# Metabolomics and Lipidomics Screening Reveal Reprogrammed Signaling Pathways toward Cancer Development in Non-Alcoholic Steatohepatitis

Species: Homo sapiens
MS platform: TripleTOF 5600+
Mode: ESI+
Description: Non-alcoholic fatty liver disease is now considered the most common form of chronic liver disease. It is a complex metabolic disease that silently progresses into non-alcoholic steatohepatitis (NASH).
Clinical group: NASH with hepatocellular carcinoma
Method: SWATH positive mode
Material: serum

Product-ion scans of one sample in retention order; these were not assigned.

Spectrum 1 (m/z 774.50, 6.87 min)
masses: [206.9823, 208.9815, 494.3783, 495.0913, 728.4629, 751.4337, 755.4039, 756.4008, 758.2321, 759.2288, 761.2203, 763.3466, 764.2137, 764.3505, 764.4248, 765.4195, 766.4237, 767.4277, 768.6334, 769.4852, 770.4289, 770.8579]
heights: [281, 261, 255, 480, 348, 336, 318, 572, 497, 597, 815, 399, 320, 538, 697, 1000, 559, 718, 437, 238, 239, 361]

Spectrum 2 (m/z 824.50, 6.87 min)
masses: [206.9806, 250.9280, 473.1601, 551.5062, 573.3406, 574.1829, 577.5515, 596.5205, 602.2133, 802.3309, 802.8482, 803.3832, 804.4760, 805.4015, 807.3710, 809.0388, 809.4404, 810.4396, 814.4108, 815.4316, 816.3845, 818.3790]
heights: [336, 349, 387, 469, 317, 399, 400, 377, 487, 505, 595, 499, 625, 1000, 473, 564, 440, 313, 440, 380, 693, 315]

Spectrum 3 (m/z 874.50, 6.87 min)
masses: [565.4989, 577.5104, 579.5389, 850.8121, 852.4329, 852.6986, 855.8490, 857.7050, 857.8911, 859.7079, 861.5173, 862.2664, 862.5180, 863.2737, 864.4832, 865.1160, 866.4472, 866.7616, 868.3006, 868.4119, 870.4250, 872.3645]
heights: [276, 409, 464, 337, 700, 314, 360, 315, 450, 406, 1000, 363, 319, 272, 589, 410, 524, 452, 272, 935, 364, 408]

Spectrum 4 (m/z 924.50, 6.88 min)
masses: [206.9835, 250.9194, 902.4138, 904.4869, 905.4980, 905.8381, 906.2599, 906.5551, 907.2590, 907.8071, 908.2123, 915.2429, 915.3834, 916.3712, 918.0734, 918.1077, 918.4158, 920.4408, 920.6900, 921.9986, 922.0438, 922.4280]
heights: [587, 473, 428, 526, 400, 395, 926, 728, 893, 593, 698, 331, 400, 331, 331, 265, 265, 1000, 434, 368, 465, 334]

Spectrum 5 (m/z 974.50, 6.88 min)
masses: [206.9817, 951.4583, 951.8661, 957.3289, 958.3954, 960.0224, 960.5245, 960.7971, 966.8474, 967.1808, 967.4980, 967.8708, 972.1460, 972.3661, 972.5335, 972.9035]
heights: [782, 304, 378, 379, 531, 380, 763, 607, 533, 1000, 537, 381, 306, 306, 578, 535]

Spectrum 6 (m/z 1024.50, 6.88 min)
masses: [206.9813, 250.9191, 844.4778, 978.4331, 991.0817, 994.9012, 1001.1874, 1002.4211, 1003.4368, 1004.3670, 1005.3429, 1005.4174, 1005.7410, 1006.0793, 1006.7616, 1008.3184, 1009.4308, 1013.8776, 1015.3801, 1018.1089, 1018.2917, 1022.4213]
heights: [636, 443, 694, 1000, 379, 418, 504, 672, 840, 420, 636, 634, 589, 800, 507, 637, 759, 760, 338, 339, 339, 849]

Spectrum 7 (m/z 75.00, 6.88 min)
masses: [53.0022, 55.0537, 56.0526, 56.9631, 59.0499, 60.0488, 60.0802, 61.0356, 69.0443, 70.0632, 72.0791]
heights: [81, 96, 33, 31, 1000, 167, 48, 195, 358, 124, 102]

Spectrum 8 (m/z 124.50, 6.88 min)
masses: [55.0540, 57.0688, 58.0642, 59.0485, 59.0707, 65.0359, 67.0516, 70.0636, 72.0809, 73.0647, 77.0376, 79.0531, 84.0440, 91.0523, 108.0778, 109.0077, 109.0640, 110.0781, 114.0919, 118.0855, 119.0893, 121.0288]
heights: [129, 82, 708, 270, 162, 194, 100, 77, 82, 170, 106, 111, 88, 136, 93, 71, 137, 74, 478, 1000, 102, 125]

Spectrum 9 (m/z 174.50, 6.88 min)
masses: [70.0655, 72.0442, 91.0517, 105.0703, 115.0523, 116.0626, 117.0616, 118.0643, 133.0660, 135.0435, 142.0656, 142.1222, 143.0708, 143.1070, 144.0789, 146.0607, 149.0226, 153.0564, 160.1335, 162.1119, 163.0375, 172.1067]
heights: [192, 263, 321, 202, 345, 199, 353, 1000, 195, 511, 260, 620, 573, 280, 256, 907, 452, 289, 301, 541, 330, 206]

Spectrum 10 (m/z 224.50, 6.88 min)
masses: [60.0797, 91.0530, 115.0535, 117.0618, 118.0639, 119.0667, 143.0718, 144.0795, 145.0817, 146.0585, 147.0604, 149.0210, 170.0583, 188.0688, 189.0724, 205.1572]
heights: [150, 31, 88, 87, 449, 73, 125, 266, 61, 920, 152, 85, 105, 1000, 230, 80]

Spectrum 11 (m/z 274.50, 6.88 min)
masses: [89.0597, 120.0817, 121.0286, 133.0852, 149.0237, 150.0270, 177.1081, 182.0592, 205.0858, 210.0533, 226.0274, 239.1526, 269.1268]
heights: [40, 36, 32, 61, 1000, 134, 33, 34, 63, 69, 70, 39, 70]

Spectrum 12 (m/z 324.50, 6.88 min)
masses: [89.0599, 112.8971, 133.0877, 146.0609, 163.0980, 188.0716, 191.0076, 209.1047, 239.1475, 247.1447, 251.1445, 283.1788, 290.1880, 301.1404, 303.1463, 305.1614, 308.2009, 309.2121, 315.1369, 317.1277, 319.1363, 321.1287]
heights: [308, 201, 266, 413, 281, 810, 310, 274, 183, 1000, 274, 503, 509, 212, 212, 704, 328, 250, 266, 295, 243, 937]

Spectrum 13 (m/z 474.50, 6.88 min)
masses: [147.0638, 207.0320, 221.0820, 281.0494, 295.1007, 341.0156, 342.0149, 343.0144, 429.0854, 430.0889, 431.0957, 445.1155, 446.1199, 447.1176, 451.2011, 453.1620, 455.1763, 457.2636, 461.2725, 462.1478, 465.1799, 467.1794]
heights: [231, 198, 235, 179, 180, 1000, 313, 169, 576, 162, 189, 664, 301, 164, 269, 161, 161, 151, 277, 167, 363, 259]

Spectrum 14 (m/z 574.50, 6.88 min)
masses: [389.1797, 417.2179, 505.3046, 521.2909, 543.2549, 551.2156, 555.2383, 556.2946, 557.2719, 558.2753, 559.2566, 560.2607, 560.3254, 561.2732, 562.2698, 563.2699, 564.2738, 567.2276, 569.2256, 571.2389, 572.2769, 572.3461]
heights: [160, 242, 278, 128, 189, 155, 475, 353, 221, 222, 939, 143, 230, 1000, 439, 202, 133, 134, 169, 258, 149, 149]

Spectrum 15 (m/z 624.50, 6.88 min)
masses: [355.0713, 356.0705, 358.0689, 531.3250, 532.3346, 601.2565, 603.5469, 610.1885, 610.3325, 611.1905, 612.1888, 612.3409, 613.1851, 613.2713, 614.1901, 614.3619, 615.3762, 616.3730, 617.3753, 618.3787, 619.3953, 621.2196]
heights: [290, 78, 76, 130, 64, 106, 68, 529, 103, 418, 257, 79, 159, 77, 85, 276, 131, 1000, 262, 146, 80, 77]

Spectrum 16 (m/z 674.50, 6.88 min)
masses: [285.1007, 429.0868, 430.0945, 616.3763, 617.3768, 653.3696, 654.3385, 655.3466, 656.2408, 656.3562, 657.3690, 658.3329, 658.3829, 659.2568, 661.3042, 662.3770, 663.3521, 668.3513, 670.3204, 671.3337, 672.1594, 672.3348]
heights: [71, 116, 90, 226, 129, 104, 1000, 455, 64, 868, 291, 155, 86, 94, 64, 87, 130, 101, 625, 232, 92, 600]

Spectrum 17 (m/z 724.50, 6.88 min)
masses: [206.9775, 545.2766, 549.2564, 676.2462, 693.2413, 703.2746, 703.3410, 704.3914, 706.3229, 710.2749, 710.4311, 711.2507, 711.4046, 713.3879, 714.3636, 715.3742, 716.3082, 717.4287, 719.3904, 720.3890, 721.3768, 722.3668]
heights: [431, 359, 439, 707, 357, 521, 655, 360, 702, 1000, 386, 408, 703, 454, 366, 637, 388, 547, 870, 731, 529, 319]

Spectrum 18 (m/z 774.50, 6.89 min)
masses: [206.9794, 742.4684, 749.2864, 751.3797, 751.4468, 755.3520, 758.2235, 758.3871, 759.2061, 760.2411, 761.2232, 762.3007, 763.2039, 763.3733, 763.4045, 764.4170, 765.2942, 765.4110, 766.4100, 767.4103, 768.4032, 772.3072]
heights: [235, 296, 297, 272, 246, 449, 744, 346, 473, 298, 398, 248, 750, 248, 300, 1000, 248, 826, 747, 954, 398, 399]

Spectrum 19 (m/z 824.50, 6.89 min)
masses: [206.9812, 551.5082, 595.3100, 656.3435, 749.4415, 801.4254, 803.2905, 803.3653, 804.5718, 805.3794, 806.3430, 807.4506, 809.3699, 810.4764, 811.4171, 811.6415, 814.4290, 817.4332, 819.4485, 819.8172, 820.2095, 821.1521]
heights: [284, 386, 425, 421, 357, 493, 466, 746, 555, 619, 618, 742, 433, 281, 1000, 496, 496, 559, 498, 311, 374, 312]

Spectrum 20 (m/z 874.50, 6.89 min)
masses: [577.5255, 850.7830, 852.4620, 852.7943, 858.4427, 859.0283, 860.3160, 861.5137, 862.2609, 862.4997, 862.5593, 864.4184, 864.8494, 865.3645, 865.5420, 867.5843, 868.1381, 868.3249, 870.4360, 870.6941, 871.3365, 872.7601]
heights: [316, 385, 263, 244, 324, 306, 324, 1000, 628, 225, 306, 245, 203, 244, 225, 203, 246, 406, 244, 266, 470, 285]

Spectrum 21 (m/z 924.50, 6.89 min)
masses: [112.8940, 896.7051, 901.0704, 901.2061, 904.1422, 905.0414, 905.5058, 906.2682, 906.7003, 907.2660, 908.2499, 908.4568, 910.3611, 911.3054, 911.5034, 913.1414, 913.8414, 919.0676, 919.9277, 920.3762, 921.4194, 922.0170]
heights: [255, 475, 417, 298, 298, 541, 477, 835, 418, 478, 452, 421, 239, 778, 240, 300, 453, 481, 273, 301, 542, 1000]

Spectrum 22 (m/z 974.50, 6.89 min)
masses: [112.8943, 206.9770, 250.9139, 285.1026, 950.7529, 951.4775, 954.4490, 957.4485, 959.9961, 961.0409, 963.8010, 964.4413, 966.4512, 966.8334, 967.1919, 967.5098, 967.8228, 969.5037, 971.1767, 972.0598, 972.5930]
heights: [270, 373, 255, 208, 340, 378, 533, 493, 383, 230, 230, 305, 267, 191, 1000, 420, 211, 346, 344, 440, 867]

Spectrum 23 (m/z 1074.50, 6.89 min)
masses: [206.9855, 250.9149, 798.7021, 1005.4106, 1053.1371, 1054.3932, 1054.7142, 1056.5574, 1057.3154, 1058.1201, 1058.4417, 1058.9104, 1059.1162, 1059.7653, 1060.0575, 1062.7050, 1063.4924, 1066.2987, 1067.8812, 1068.2458, 1068.2920, 1068.4767]
heights: [465, 346, 290, 369, 832, 333, 333, 378, 1000, 333, 333, 333, 334, 417, 667, 668, 585, 547, 335, 251, 335, 502]

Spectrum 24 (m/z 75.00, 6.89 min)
masses: [53.0027, 58.0317, 59.0502, 60.0438, 60.0559, 61.0368, 65.0393, 69.0442, 72.0472, 72.0848]
heights: [59, 50, 1000, 42, 37, 139, 39, 195, 62, 34]

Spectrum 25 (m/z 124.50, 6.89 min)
masses: [55.0546, 58.0653, 59.0496, 59.0718, 65.0376, 69.0687, 70.0639, 72.0812, 73.0651, 77.0374, 78.0362, 79.0534, 84.0419, 91.0515, 93.0341, 109.0058, 114.0926, 115.0950, 117.0604, 118.0864, 119.0887, 121.0312]
heights: [172, 594, 429, 204, 178, 79, 115, 121, 167, 121, 83, 203, 100, 83, 87, 79, 631, 118, 87, 1000, 104, 148]

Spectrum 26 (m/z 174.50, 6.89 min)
masses: [55.0527, 91.0533, 115.0532, 117.0645, 118.0633, 119.0713, 120.0792, 133.0649, 135.0431, 142.0635, 142.1208, 143.0724, 143.1095, 144.0778, 146.0589, 147.0633, 149.0221, 160.1318, 162.1114, 163.0391, 170.0581, 172.0979]
heights: [163, 180, 173, 235, 557, 179, 188, 151, 371, 222, 508, 324, 189, 223, 1000, 202, 440, 234, 551, 171, 202, 220]

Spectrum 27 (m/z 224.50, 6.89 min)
masses: [60.0796, 115.0529, 117.0633, 118.0641, 119.0652, 130.0650, 142.0632, 143.0716, 144.0798, 145.0852, 146.0594, 147.0624, 149.0231, 159.0716, 170.0600, 188.0705, 189.0735, 205.1569, 220.1830]
heights: [173, 59, 87, 450, 69, 42, 51, 139, 299, 48, 917, 170, 64, 54, 170, 1000, 245, 111, 35]

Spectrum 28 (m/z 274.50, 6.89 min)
masses: [89.0598, 120.0804, 133.0849, 149.0235, 150.0258, 177.1125, 198.0396, 205.0862, 210.0537, 226.0256, 261.1299, 268.1077, 269.1276]
heights: [36, 34, 50, 1000, 124, 37, 33, 95, 69, 95, 31, 36, 75]

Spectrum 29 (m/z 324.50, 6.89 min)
masses: [89.0601, 112.8933, 133.0857, 146.0603, 163.0967, 177.1153, 188.0711, 191.0072, 235.1193, 247.1451, 248.1510, 251.1477, 283.1768, 290.1908, 301.1407, 303.1140, 305.1563, 306.1674, 308.2007, 315.1382, 319.1399, 321.1339]
heights: [200, 160, 264, 241, 193, 147, 922, 197, 206, 1000, 179, 213, 407, 308, 182, 201, 570, 150, 265, 244, 144, 770]

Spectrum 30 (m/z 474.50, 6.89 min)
masses: [147.0639, 207.0336, 221.0833, 247.1440, 281.0532, 295.1036, 341.0153, 342.0182, 343.0160, 369.1201, 429.0884, 431.0843, 445.1209, 446.1237, 447.1224, 461.2695, 463.1585, 463.2827, 465.1724, 467.2019, 468.1964, 469.1760]
heights: [261, 255, 239, 213, 143, 260, 858, 226, 272, 207, 681, 209, 1000, 349, 292, 330, 177, 138, 315, 233, 163, 179]

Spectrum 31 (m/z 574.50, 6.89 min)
masses: [206.9804, 250.9165, 505.2985, 506.2965, 521.2924, 551.2325, 553.2446, 555.2343, 556.2876, 557.2870, 558.2753, 559.2614, 559.3074, 560.2484, 561.2661, 562.2662, 563.2731, 565.2334, 566.3204, 569.3003, 571.2518, 572.3420]
heights: [149, 140, 258, 144, 156, 155, 140, 302, 135, 265, 176, 713, 330, 256, 1000, 377, 141, 183, 157, 162, 190, 301]

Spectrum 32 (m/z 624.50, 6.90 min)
masses: [206.9818, 221.0852, 355.0693, 356.0693, 357.0714, 531.3238, 545.2842, 601.2409, 604.3520, 605.2857, 606.3544, 610.1769, 611.1786, 611.2637, 612.1739, 612.3224, 613.1734, 614.3616, 615.3547, 616.3662, 617.3702, 618.3582]
heights: [81, 83, 451, 124, 109, 122, 81, 112, 112, 118, 77, 600, 311, 91, 356, 132, 118, 264, 119, 1000, 286, 165]

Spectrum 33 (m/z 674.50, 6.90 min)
masses: [206.9809, 341.0183, 429.0818, 430.0860, 616.3707, 632.3611, 638.3472, 654.3370, 655.3454, 656.3506, 657.3667, 658.3671, 659.3043, 661.2215, 662.3723, 663.3757, 667.2579, 667.3712, 668.3051, 670.3279, 671.3286, 672.3226]
heights: [55, 79, 93, 50, 80, 80, 118, 1000, 343, 705, 225, 132, 57, 60, 80, 95, 58, 58, 70, 475, 195, 536]

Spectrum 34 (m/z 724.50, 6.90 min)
masses: [206.9838, 511.0738, 663.3739, 701.3057, 702.3464, 703.3491, 704.2687, 704.3716, 708.3183, 708.3868, 709.3560, 710.2695, 713.4294, 715.2744, 717.1382, 717.3537, 718.3023, 719.3006, 719.3735, 720.3890, 721.3824, 721.9136]
heights: [317, 311, 354, 293, 316, 338, 386, 878, 339, 339, 366, 1000, 318, 635, 442, 292, 635, 465, 860, 417, 490, 342]

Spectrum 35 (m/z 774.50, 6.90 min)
masses: [250.9222, 515.2892, 543.2943, 750.4599, 751.3974, 753.4203, 755.4453, 755.8402, 756.3695, 758.2238, 759.2603, 760.2269, 762.2375, 764.4568, 765.4172, 766.4169, 766.4957, 767.4371, 768.4290, 770.3931, 770.4969, 771.3825]
heights: [229, 230, 245, 382, 342, 477, 237, 463, 239, 502, 423, 333, 371, 531, 1000, 307, 238, 266, 479, 346, 239, 347]

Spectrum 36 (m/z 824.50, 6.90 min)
masses: [206.9826, 250.9250, 474.1754, 549.4738, 573.3153, 743.4529, 765.4193, 807.3520, 808.4348, 809.4622, 810.3310, 810.4659, 811.3433, 812.6141, 814.6766, 815.4036, 818.2894, 818.3864, 819.3522, 819.4637, 820.4595]
heights: [504, 429, 370, 263, 1000, 370, 559, 574, 864, 770, 386, 610, 448, 774, 291, 513, 485, 321, 707, 357, 419]

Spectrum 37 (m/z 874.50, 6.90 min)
masses: [112.8957, 206.9812, 551.4949, 573.4774, 577.5117, 579.5333, 580.5178, 850.7783, 851.7078, 852.0310, 852.4069, 852.4763, 852.6948, 853.4236, 857.9101, 861.5297, 862.5344, 864.2490, 864.7762, 866.3857, 867.5731, 872.3661]
heights: [255, 256, 243, 397, 501, 1000, 249, 457, 576, 457, 243, 302, 363, 546, 485, 855, 337, 396, 365, 792, 275, 245]

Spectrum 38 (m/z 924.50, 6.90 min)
masses: [112.8948, 206.9759, 250.9185, 251.9198, 646.4677, 844.3399, 904.4474, 904.8109, 906.2441, 906.5600, 907.2768, 909.4495, 909.5687, 909.6539, 911.4000, 912.6293, 914.4943, 916.4559, 919.4767, 920.4012, 922.0171, 922.6611]
heights: [308, 313, 543, 263, 209, 239, 497, 248, 249, 372, 312, 310, 248, 310, 497, 249, 500, 249, 250, 845, 1000, 375]

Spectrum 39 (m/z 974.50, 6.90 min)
masses: [909.4106, 910.8853, 944.5712, 951.3904, 952.4449, 956.4647, 958.4114, 960.4723, 960.5665, 962.5612, 963.7708, 964.5075, 966.4352, 966.7192, 967.1919, 967.5376, 971.0843, 972.5837, 972.7988]
heights: [351, 349, 268, 356, 475, 357, 628, 780, 358, 299, 538, 418, 574, 539, 540, 359, 540, 1000, 271]

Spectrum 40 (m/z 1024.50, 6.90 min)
masses: [250.9162, 824.4982, 1000.6254, 1000.9185, 1001.6424, 1002.4337, 1003.4041, 1003.7739, 1004.1483, 1004.5273, 1004.7690, 1005.1503, 1005.7471, 1006.4724, 1010.7495, 1011.2344, 1012.9417, 1013.3102, 1014.9247, 1015.5547, 1016.3649, 1018.5137]
heights: [264, 315, 1000, 261, 261, 348, 261, 306, 395, 783, 348, 522, 261, 742, 437, 437, 437, 874, 262, 262, 263, 351]

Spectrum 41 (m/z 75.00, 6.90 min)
masses: [51.0240, 53.0022, 53.0372, 54.0398, 55.0544, 56.0500, 58.0635, 58.8721, 59.0508, 60.0473, 60.0787, 61.0322, 65.0383, 69.0453, 70.0450, 72.0794]
heights: [63, 121, 44, 32, 41, 74, 55, 53, 1000, 128, 205, 142, 62, 220, 37, 33]

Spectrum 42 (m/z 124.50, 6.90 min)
masses: [55.0536, 58.0644, 59.0483, 59.0714, 65.0379, 67.0528, 70.0652, 72.0799, 73.0639, 77.0376, 79.0527, 84.0785, 91.0530, 93.0564, 109.0107, 114.0675, 114.0899, 118.0847, 119.0862, 120.0767, 121.0292, 122.0926]
heights: [79, 602, 269, 182, 207, 79, 94, 123, 149, 108, 117, 91, 114, 101, 106, 122, 477, 1000, 80, 82, 209, 73]

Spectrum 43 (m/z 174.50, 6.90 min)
masses: [55.0540, 72.0442, 77.0381, 91.0542, 105.0690, 115.0554, 116.0608, 117.0606, 118.0645, 127.0541, 133.0635, 135.0433, 135.0954, 142.1207, 143.0723, 144.0801, 146.0601, 149.0237, 160.1312, 162.1105, 163.0389, 170.0984]
heights: [289, 235, 209, 409, 271, 402, 272, 319, 1000, 204, 244, 227, 199, 350, 383, 262, 959, 372, 213, 437, 219, 236]

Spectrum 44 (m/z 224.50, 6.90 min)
masses: [59.0589, 60.0796, 91.0537, 115.0534, 117.0618, 118.0642, 119.0670, 130.0649, 142.0639, 143.0725, 144.0796, 145.0815, 146.0589, 147.0616, 149.0230, 170.0594, 188.0698, 189.0728, 205.1569]
heights: [34, 154, 35, 85, 87, 470, 81, 57, 83, 130, 288, 36, 847, 126, 61, 167, 1000, 210, 65]

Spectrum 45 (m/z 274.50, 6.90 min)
masses: [89.0603, 133.0852, 149.0238, 150.0272, 203.1017, 205.0857, 210.0549, 226.0273, 255.1775, 261.1331, 265.1602, 268.1053, 269.1251]
heights: [43, 35, 1000, 151, 33, 117, 49, 120, 39, 39, 35, 34, 94]

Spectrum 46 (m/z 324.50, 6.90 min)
masses: [89.0597, 133.0852, 146.0589, 163.0951, 177.1116, 188.0680, 189.0737, 239.1479, 247.1439, 248.1465, 283.1740, 284.1761, 290.1871, 291.1844, 297.1553, 301.1366, 303.1331, 305.1525, 308.1934, 315.1367, 319.1391, 321.1319]
heights: [454, 666, 286, 244, 391, 767, 163, 204, 1000, 183, 412, 209, 187, 175, 253, 161, 187, 256, 275, 295, 192, 487]

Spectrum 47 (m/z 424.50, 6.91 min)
masses: [133.0843, 207.0325, 269.1216, 285.1014, 295.1040, 351.2035, 352.2177, 391.1891, 401.2350, 403.1591, 404.2120, 405.1524, 406.1561, 407.1541, 408.2452, 409.2033, 411.2310, 414.1586, 420.1837, 420.2786, 421.1847, 422.1697]
heights: [87, 88, 106, 160, 154, 134, 94, 88, 244, 115, 297, 1000, 144, 250, 108, 181, 174, 87, 139, 121, 128, 132]

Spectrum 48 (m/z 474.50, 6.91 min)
masses: [147.0651, 207.0341, 221.0883, 247.1461, 295.1088, 341.0197, 342.0221, 343.0163, 369.1208, 429.0926, 430.0948, 431.0898, 445.1201, 446.1209, 447.1146, 451.1622, 455.1974, 461.2840, 462.1475, 463.2996, 465.1642, 467.1889]
heights: [269, 175, 191, 257, 179, 1000, 368, 177, 167, 582, 307, 239, 887, 509, 212, 203, 260, 374, 266, 169, 328, 216]

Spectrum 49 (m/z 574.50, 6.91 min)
masses: [505.3017, 521.2906, 527.2817, 553.2466, 555.1672, 555.2246, 555.2587, 555.3052, 556.2953, 557.2786, 558.2814, 559.2529, 560.2560, 561.2676, 562.2698, 563.2588, 566.3115, 568.3251, 569.2184, 571.2332, 572.2849, 572.3403]
heights: [231, 102, 106, 157, 95, 209, 106, 116, 191, 321, 123, 1000, 212, 938, 270, 158, 107, 107, 138, 114, 104, 222]

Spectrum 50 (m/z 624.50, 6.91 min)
masses: [355.0685, 356.0734, 357.0670, 531.3076, 598.3677, 602.3336, 606.3531, 610.1801, 610.3185, 611.1867, 611.2675, 612.1849, 612.3510, 613.1855, 613.3541, 614.1793, 614.3558, 615.2566, 615.3481, 616.3741, 617.3679, 618.3666]
heights: [352, 126, 113, 73, 68, 66, 73, 509, 62, 262, 100, 194, 127, 95, 124, 65, 238, 69, 69, 1000, 390, 111]

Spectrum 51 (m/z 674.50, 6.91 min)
masses: [341.0177, 429.0912, 431.0900, 527.2979, 616.3661, 617.3590, 632.3560, 633.3295, 639.3523, 652.2780, 654.3411, 655.3435, 656.3600, 657.3662, 658.3382, 658.3865, 659.3725, 662.3754, 668.3387, 670.3165, 671.3290, 672.3400]
heights: [55, 113, 56, 49, 188, 83, 53, 65, 51, 78, 1000, 243, 752, 271, 137, 55, 145, 67, 86, 541, 230, 542]

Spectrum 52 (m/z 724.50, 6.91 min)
masses: [206.9821, 250.9169, 269.1305, 285.1066, 545.1838, 551.4809, 642.3959, 710.2781, 711.2705, 711.3271, 711.4348, 712.4559, 713.4039, 714.3506, 715.3144, 715.3616, 716.3479, 717.4092, 718.2980, 719.3854, 720.3905, 721.3698]
heights: [444, 338, 280, 303, 319, 319, 260, 1000, 500, 543, 342, 275, 727, 432, 410, 499, 342, 342, 502, 731, 548, 480]

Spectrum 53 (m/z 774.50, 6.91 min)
masses: [206.9867, 467.3626, 742.4463, 753.4315, 755.3687, 755.4391, 755.6488, 756.4637, 757.3326, 758.2209, 758.4193, 759.2356, 759.4230, 760.2310, 762.3705, 764.4554, 765.4289, 766.4365, 767.4401, 769.4217, 769.4946, 770.5055]
heights: [218, 204, 322, 259, 226, 203, 224, 371, 336, 701, 224, 417, 202, 441, 204, 728, 1000, 693, 566, 557, 250, 227]

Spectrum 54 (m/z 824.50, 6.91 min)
masses: [206.9848, 285.1056, 573.3071, 602.2037, 632.6082, 727.4193, 801.3956, 804.5306, 804.8214, 806.4247, 807.2869, 808.8649, 809.3678, 809.4383, 810.2793, 810.4145, 811.3788, 812.7333, 817.4244, 819.4395, 820.4238, 822.6971]
heights: [549, 462, 620, 674, 457, 326, 343, 343, 343, 516, 910, 344, 517, 605, 689, 347, 345, 345, 435, 391, 1000, 828]

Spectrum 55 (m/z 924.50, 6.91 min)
masses: [206.9802, 903.4940, 906.2709, 906.8973, 907.3141, 907.3481, 907.5013, 908.2508, 909.4934, 910.4681, 912.3832, 914.9274, 915.3418, 916.5245, 917.5558, 919.5618, 919.9615, 921.4208, 921.5347, 922.0188, 922.3751, 922.9827]
heights: [310, 292, 266, 531, 293, 234, 293, 469, 411, 763, 235, 1000, 353, 738, 802, 472, 357, 236, 295, 266, 414, 625]

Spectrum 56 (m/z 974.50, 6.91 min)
masses: [112.8979, 250.9227, 704.5883, 950.5697, 950.7642, 950.8300, 961.2023, 962.4312, 964.7721, 967.5404, 968.2098, 969.4362, 970.3202, 972.6118]
heights: [157, 133, 197, 182, 183, 151, 122, 123, 276, 230, 152, 122, 244, 1000]

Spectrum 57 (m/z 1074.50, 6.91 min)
masses: [112.8956, 250.9184, 285.1060, 848.3262, 1025.7029, 1036.1091, 1050.0704, 1050.5006, 1051.2056, 1051.6792, 1053.3954, 1057.5980, 1058.4249, 1058.7373, 1061.2412, 1064.4823, 1064.8365, 1065.1501, 1066.2458, 1066.4205, 1068.4506, 1069.4591]
heights: [329, 681, 241, 275, 303, 457, 306, 307, 383, 307, 580, 308, 1000, 308, 308, 619, 309, 585, 467, 386, 464, 309]

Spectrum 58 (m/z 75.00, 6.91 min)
masses: [53.0009, 53.0365, 55.0539, 56.0486, 57.0305, 58.0640, 59.0505, 60.0461, 60.0788, 61.0336, 69.0422, 70.0626, 71.0518, 72.0440, 72.0808]
heights: [151, 46, 40, 31, 51, 46, 1000, 84, 70, 221, 94, 83, 30, 30, 31]

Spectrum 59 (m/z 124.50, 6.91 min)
masses: [55.0524, 58.0638, 59.0494, 59.0716, 65.0369, 69.0679, 72.0796, 73.0645, 77.0390, 79.0534, 81.0686, 84.0807, 84.9602, 91.0547, 93.0558, 114.0676, 114.0903, 117.0607, 118.0853, 119.0878, 120.0783, 121.0284]
heights: [126, 579, 225, 201, 144, 83, 108, 145, 80, 181, 79, 67, 56, 96, 94, 59, 477, 76, 1000, 65, 100, 191]

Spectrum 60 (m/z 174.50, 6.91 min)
masses: [72.0442, 91.0536, 115.0540, 117.0673, 118.0654, 130.0762, 133.0658, 135.0459, 141.0656, 142.0652, 142.1235, 143.0748, 144.0820, 146.0594, 147.0622, 149.0236, 153.0540, 159.1109, 162.1119, 163.0394, 165.0745, 170.0610]
heights: [152, 205, 265, 256, 794, 203, 159, 349, 159, 260, 281, 419, 452, 1000, 196, 461, 174, 161, 592, 184, 232, 204]

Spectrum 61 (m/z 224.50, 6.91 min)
masses: [59.0597, 60.0800, 91.0542, 115.0552, 117.0647, 118.0653, 119.0689, 130.0662, 132.0806, 142.0653, 143.0734, 144.0809, 145.0868, 146.0603, 147.0643, 149.0240, 159.0909, 170.0602, 188.0715, 189.0748, 205.1575, 220.1860]
heights: [48, 139, 33, 90, 70, 529, 70, 91, 38, 64, 178, 282, 56, 953, 179, 67, 44, 221, 1000, 229, 90, 33]

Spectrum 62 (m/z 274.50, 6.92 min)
masses: [121.0287, 133.0862, 149.0231, 150.0254, 205.0859, 210.0542, 226.0262, 269.1290]
heights: [37, 38, 1000, 104, 80, 41, 52, 52]

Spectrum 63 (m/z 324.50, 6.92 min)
masses: [89.0587, 133.0857, 134.0888, 146.0601, 163.0952, 175.0988, 177.1115, 188.0707, 221.1376, 223.1425, 239.1461, 247.1419, 248.1467, 283.1747, 284.1773, 290.1865, 301.1393, 302.1693, 305.1590, 308.1941, 315.1341, 321.1320]
heights: [655, 1000, 98, 113, 102, 89, 463, 347, 140, 75, 135, 367, 94, 377, 110, 116, 75, 90, 160, 85, 88, 237]
